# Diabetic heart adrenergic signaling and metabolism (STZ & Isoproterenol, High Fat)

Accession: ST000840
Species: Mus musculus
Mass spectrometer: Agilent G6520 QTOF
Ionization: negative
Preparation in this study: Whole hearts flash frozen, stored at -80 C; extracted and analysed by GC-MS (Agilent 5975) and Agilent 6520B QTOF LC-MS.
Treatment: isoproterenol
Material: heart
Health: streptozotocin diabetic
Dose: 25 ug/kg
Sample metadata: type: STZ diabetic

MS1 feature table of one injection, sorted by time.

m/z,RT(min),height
593.353,29.65,1.0e3
769.478,29.65,9.7e2
120.034,29.65,9.3e2
824.522,29.66,2.2e3
406.148,29.66,2.0e3
795.291,29.70,2.4e3
380.965,29.70,9.0e2
778.507,29.70,8.8e2
407.150,29.71,9.6e2
247.042,29.71,9.4e2
847.471,29.71,8.7e2
280.975,29.73,7.8e2
831.264,29.74,4.1e3
820.449,29.76,1.6e3
796.291,29.76,1.1e3
282.243,29.76,1.0e3
248.967,29.78,1.2e3
833.265,29.79,1.3e3
656.558,29.83,9.3e2
769.466,29.84,9.8e2
795.531,29.84,8.8e2
805.489,29.84,8.3e2
1159.965,29.89,9.9e2
913.558,29.91,1.6e3
442.122,29.93,1.0e3
847.496,29.93,8.3e2
265.141,29.93,7.8e2
914.562,29.96,1.2e3
336.889,29.96,9.6e2
784.470,29.98,1.3e3
241.209,29.99,8.3e2
841.947,30.01,1.5e3
289.053,30.01,1.0e3
822.446,30.01,8.9e2
828.971,30.03,1.6e3
995.987,30.03,1.4e3
777.460,30.03,1.0e3
872.542,30.06,1.4e3
275.100,30.06,9.3e2
327.224,30.08,1.7e3
